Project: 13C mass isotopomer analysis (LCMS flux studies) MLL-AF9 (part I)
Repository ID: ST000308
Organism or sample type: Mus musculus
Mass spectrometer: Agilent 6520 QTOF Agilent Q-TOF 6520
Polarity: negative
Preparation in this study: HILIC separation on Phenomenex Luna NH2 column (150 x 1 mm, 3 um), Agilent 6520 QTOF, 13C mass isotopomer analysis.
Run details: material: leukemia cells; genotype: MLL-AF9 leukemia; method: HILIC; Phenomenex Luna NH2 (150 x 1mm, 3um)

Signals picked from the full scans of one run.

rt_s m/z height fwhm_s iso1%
1744 289.058 2.2e3 36 -
1744 742.529 2.1e3 82 -
1744 467.128 1.6e3 11 -
1744 653.095 1.4e3 81 -
1744 211.076 1.3e3 8 -
1744 793.568 1.3e3 19 -
1745 762.559 2.7e3 115 57
1745 331.100 1.9e3 32 -
1746 591.401 4.7e3 75 -
1746 855.276 3.9e3 28 49
1746 678.483 1.4e3 20 -
1747 854.504 1.3e3 69 -
1747 765.532 1.2e3 23 -
1748 913.579 4.6e3 57 56
1748 261.055 1.9e3 81 -
1749 769.193 4.7e3 57 -
1749 677.499 2.1e3 109 -
1749 683.438 1.3e3 33 -
1749 306.074 1.3e3 62 -
1750 972.228 2.0e3 43 -
1750 921.190 1.9e3 52 80
1751 769.534 2.6e3 157 -
1751 423.092 1.9e3 308 -
1752 618.421 3.1e3 73 -
1752 605.453 2.3e3 136 42
1752 679.489 1.3e3 13 -
1754 768.531 5.2e3 153 -
1754 331.105 1.6e3 13 -
1754 593.125 1.6e3 11 -
1755 1027.195 5.4e3 54 -
1755 1029.195 4.7e3 51 -
1755 467.133 1.4e3 9 -
1755 981.154 1.3e3 12 72
1756 465.166 5.4e3 18 -
1756 913.242 3.4e3 70 -
1756 915.242 1.9e3 69 -
1756 197.806 1.5e3 51 -
1757 981.277 1.8e3 27 85
1757 726.486 1.4e3 8 -
1758 774.182 1.8e3 10 -
1758 846.636 1.6e3 25 -
1758 973.220 1.2e3 48 47
1759 466.135 2.9e3 24 -
1759 714.188 1.9e3 158 -
1759 923.190 1.7e3 58 59
1759 854.509 1.2e3 8 -
1760 771.199 4.5e3 54 59
1760 1028.198 4.3e3 51 -
1760 1030.195 3.1e3 49 -
1761 773.181 3.2e3 14 -
1762 459.018 1.2e3 128 -
1763 1031.194 2.0e3 53 -
1763 248.043 1.4e3 73 -
1765 677.505 1.5e3 16 -
1766 685.604 1.5e3 40 -
1767 840.563 2.6e3 45 35
1767 329.091 1.9e3 89 -
1768 770.195 2.9e3 57 -
1768 795.306 1.7e3 30 -
1768 631.490 1.6e3 36 -
1770 726.489 1.3e3 22 -
1771 171.137 2.0e3 200 -
1774 921.523 1.8e3 39 -
1774 603.296 1.7e3 36 -
1774 359.119 1.6e3 7 -
1775 289.059 2.4e3 64 -
1775 793.571 1.3e3 111 -
1776 783.245 4.1e3 46 -
1776 773.162 2.6e3 24 -
1776 786.245 1.5e3 49 -
1776 605.293 1.2e3 10 -
1777 737.208 2.5e3 55 62
1777 644.436 1.8e3 99 -
1777 516.153 1.7e3 260 -
1777 752.512 1.6e3 28 -
1777 281.247 1.3e3 24 -
1777 854.503 1.2e3 15 -
1778 465.165 4.6e3 4 -
1778 59.014 4.3e3 99 -
1778 787.239 1.2e3 13 -
1779 445.230 2.1e3 167 -
1779 359.113 1.6e3 26 -
1780 785.244 2.9e3 44 -
1780 388.130 1.5e3 68 -
1781 784.247 2.9e3 38 -
1782 466.139 2.4e3 14 -
1782 780.485 1.3e3 32 58
1783 331.099 1.3e3 27 -
1784 329.285 2.0e3 45 -
1784 347.085 1.5e3 11 -
1784 677.507 1.2e3 9 -
1785 643.434 4.1e3 176 -
1785 565.226 1.6e3 82 -
1790 195.810 1.2e3 134 -
1790 892.593 1.2e3 30 -
1793 856.300 1.6e3 23 -
1793 573.434 1.2e3 12 -
1794 271.151 1.3e3 26 -
1795 852.507 1.4e3 98 56
1795 572.480 1.4e3 89 -
